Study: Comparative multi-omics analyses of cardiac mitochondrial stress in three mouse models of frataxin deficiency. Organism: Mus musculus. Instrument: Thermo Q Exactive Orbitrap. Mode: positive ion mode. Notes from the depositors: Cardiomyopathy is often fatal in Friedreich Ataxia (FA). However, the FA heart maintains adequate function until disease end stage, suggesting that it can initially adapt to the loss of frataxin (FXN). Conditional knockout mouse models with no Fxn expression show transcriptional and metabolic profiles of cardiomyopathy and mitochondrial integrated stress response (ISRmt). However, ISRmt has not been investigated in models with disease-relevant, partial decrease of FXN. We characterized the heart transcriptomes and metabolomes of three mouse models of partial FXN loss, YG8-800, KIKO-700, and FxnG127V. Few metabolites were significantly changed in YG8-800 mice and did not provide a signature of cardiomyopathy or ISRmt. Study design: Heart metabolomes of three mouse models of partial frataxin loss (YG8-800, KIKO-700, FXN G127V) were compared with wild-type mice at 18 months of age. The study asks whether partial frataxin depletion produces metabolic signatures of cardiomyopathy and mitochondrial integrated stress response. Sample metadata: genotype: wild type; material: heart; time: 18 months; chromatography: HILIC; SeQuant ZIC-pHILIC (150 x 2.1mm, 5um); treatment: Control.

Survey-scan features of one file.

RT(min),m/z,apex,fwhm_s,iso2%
10.77,181.108,1.8e5,10,-
10.77,119.058,1.4e5,10,-
10.77,157.061,1.3e5,11,-
10.77,262.103,1.2e5,8,-
10.77,368.156,1.0e5,11,-
10.77,195.088,8.9e4,17,-
10.77,539.226,8.8e4,7,-
10.77,749.106,8.4e4,8,-
10.77,790.132,7.6e4,16,-
10.77,276.066,5.4e4,10,-
10.77,124.075,3.7e4,16,-
10.77,154.061,3.6e4,6,-
10.77,322.106,3.6e4,10,-
10.77,97.027,3.3e4,7,-
10.79,117.066,4.0e5,7,-
10.79,724.083,3.1e5,8,-
10.79,995.671,3.0e5,8,-
10.79,278.045,2.0e5,10,-
10.79,204.098,1.7e5,10,-
10.79,172.071,1.3e5,11,-
10.79,132.065,9.3e4,14,-
10.79,209.103,9.0e4,8,-
10.79,364.116,8.9e4,12,-
10.79,101.034,8.7e4,10,-
10.79,401.214,8.0e4,6,-
10.79,74.012,7.7e4,6,-
10.79,100.039,7.6e4,11,-
10.79,158.081,7.0e4,23,-
10.79,122.071,5.8e4,10,-
10.79,269.135,5.7e4,7,-
10.79,193.133,5.4e4,19,-
10.79,260.080,5.4e4,7,-
10.81,323.144,3.9e5,7,-
10.81,524.057,3.2e5,8,-
10.81,333.084,1.5e5,12,-
10.81,164.082,1.3e5,10,-
10.81,228.090,1.0e5,10,-
10.81,719.056,9.8e4,10,-
10.81,166.027,9.3e4,10,-
10.81,146.045,9.2e4,8,-
10.81,383.217,9.2e4,12,-
10.81,667.610,7.7e4,6,-
10.81,742.092,7.7e4,5,-
10.81,155.081,6.6e4,24,-
10.81,256.165,6.5e4,10,-
10.81,316.150,6.2e4,12,-
10.81,362.545,5.9e4,5,-
10.81,177.043,5.9e4,8,-
10.81,136.021,5.4e4,28,-
10.81,335.063,5.4e4,6,-
10.81,124.052,5.3e4,8,-
10.81,707.074,4.2e4,6,-
10.81,196.060,2.5e4,10,-
10.83,198.052,4.2e5,7,-
10.83,711.069,3.4e5,11,-
10.83,428.036,2.9e5,8,-
10.83,198.089,2.6e5,13,-
10.83,668.107,2.4e5,8,-
10.83,359.192,2.2e5,11,-
10.83,218.150,1.7e5,11,-
10.83,340.047,1.2e5,11,-
10.83,97.028,1.1e5,8,-
10.83,245.113,1.1e5,13,-
10.83,102.091,8.4e4,11,-
10.83,672.102,8.3e4,7,-
10.83,144.065,8.0e4,22,-
10.83,446.075,7.8e4,6,-
10.83,166.086,7.6e4,15,-
10.83,294.040,7.5e4,7,-
10.83,178.071,7.5e4,12,-
10.83,400.243,7.3e4,16,-
10.83,213.016,6.7e4,5,-
10.83,70.065,6.4e4,6,-
10.83,336.052,6.1e4,12,-
10.83,499.056,6.0e4,5,-
10.83,98.984,5.2e4,12,-
10.83,410.538,5.1e4,6,-
10.83,160.097,5.1e4,14,-
10.83,244.118,5.0e4,11,-
10.83,187.108,4.9e4,16,-
10.83,119.060,4.7e4,10,-
10.83,661.116,4.3e4,6,-
10.85,713.066,4.0e5,11,82
10.85,737.613,2.2e5,12,-
10.85,664.161,2.2e5,11,-
10.85,717.060,1.8e5,12,-
10.85,879.171,1.3e5,11,-
10.85,338.050,1.2e5,12,-
10.85,697.088,1.1e5,5,-
10.85,230.042,1.1e5,7,-
10.85,241.154,9.5e4,23,-
10.85,270.108,7.5e4,14,-
10.85,782.631,7.3e4,6,-
10.85,204.086,7.2e4,11,-
10.85,384.548,6.7e4,6,-
10.85,690.110,6.3e4,7,-
10.85,444.056,6.1e4,8,-
10.85,325.112,6.1e4,6,-
10.85,217.060,6.0e4,6,-
10.85,215.102,5.4e4,18,-
10.85,680.110,5.0e4,12,-
10.85,342.044,4.9e4,12,-
10.85,76.232,4.9e4,7,-
10.85,697.590,4.3e4,6,-
10.85,140.070,2.5e4,34,-
10.87,709.072,1.9e5,11,-
10.87,320.091,1.4e5,7,-
10.87,148.060,1.2e5,14,-
10.87,302.134,1.2e5,14,-
10.87,346.160,9.1e4,12,-
10.87,446.053,8.4e4,8,-
10.87,748.603,7.5e4,11,-
10.87,289.049,7.2e4,11,-
10.87,427.150,6.5e4,10,-
10.87,359.155,6.5e4,8,-
10.87,125.090,5.9e4,7,-
10.87,232.101,5.9e4,7,-
10.87,431.119,5.7e4,6,-
10.87,253.081,5.7e4,12,-
10.87,136.056,5.5e4,16,-
10.87,246.133,4.1e4,10,-
10.87,194.009,3.9e4,10,-
10.89,365.105,1.7e5,10,-
10.89,150.014,1.2e5,6,-
10.89,252.107,7.7e4,13,-
10.89,139.050,7.2e4,14,-
10.89,179.040,6.5e4,12,-
10.89,257.149,6.0e4,6,-
10.89,142.061,5.4e4,7,-
10.89,473.119,5.3e4,6,-
10.89,504.024,5.2e4,6,-
10.89,275.160,5.2e4,6,-
10.89,208.075,4.8e4,14,-
10.89,213.159,4.5e4,47,-
10.91,148.004,4.0e5,5,-
10.91,170.092,3.9e5,5,-
10.91,230.096,3.0e5,5,-
10.91,194.058,2.9e5,11,-
10.91,811.111,2.4e5,4,-
10.91,137.045,2.3e5,5,-
10.91,115.050,1.8e5,5,-
10.91,141.066,1.6e5,14,-
10.91,358.164,1.6e5,5,-
10.91,231.064,1.5e5,5,-
10.91,169.986,1.4e5,5,-
10.91,138.055,1.2e5,12,-
10.91,180.105,1.1e5,18,-
10.91,99.055,1.0e5,39,-
10.91,354.284,9.4e4,16,-
10.91,165.113,9.0e4,34,-
10.91,142.086,7.8e4,14,-
10.91,98.060,4.6e4,7,-
10.93,214.059,4.0e5,6,-
10.93,115.086,3.7e5,14,-
10.93,387.190,3.7e5,10,-
10.93,234.087,3.5e5,28,-
10.93,250.093,3.4e5,11,-
10.93,70.065,3.1e5,11,-
10.93,114.055,3.1e5,13,-
10.93,298.096,2.2e5,12,-
10.93,158.092,1.6e5,14,-
10.93,186.124,1.4e5,39,-
10.93,270.148,1.1e5,11,-
10.93,76.076,8.7e4,23,-
10.93,708.078,8.5e4,8,-
10.93,142.050,6.3e4,14,-
10.93,146.081,5.5e4,19,-
10.93,84.081,5.4e4,12,-
10.93,563.126,5.1e4,8,-
10.93,248.160,4.7e4,18,-
10.95,130.097,1.9e5,14,-
10.95,137.071,1.5e5,8,-
10.95,392.033,1.4e5,8,-
10.95,452.044,8.0e4,10,-
10.95,246.079,7.9e4,21,-
10.95,164.074,7.4e4,7,-
10.95,269.114,7.2e4,12,-
10.95,537.221,6.9e4,11,-
10.95,166.050,6.2e4,13,-
10.95,362.101,5.7e4,13,-
10.95,164.136,5.2e4,14,-
10.95,117.074,4.8e4,10,-
10.95,182.033,4.3e4,16,-
10.95,127.061,4.2e4,7,-
10.95,172.097,4.0e4,8,-
10.95,191.110,3.6e4,13,-
10.95,190.050,3.4e4,12,-
10.95,155.118,2.9e4,10,-
10.97,545.148,1.6e5,6,-
10.97,181.028,6.8e4,11,-
10.97,149.060,6.1e4,16,-
10.97,386.026,5.9e4,7,-
10.97,108.055,5.6e4,11,-
10.97,739.095,5.1e4,4,-
10.97,892.208,3.3e4,5,-
10.97,318.177,3.0e4,5,-
10.97,251.185,2.9e4,7,-
10.97,166.054,2.4e4,7,-
10.99,74.096,2.8e5,81,-
10.99,261.139,1.5e5,10,-
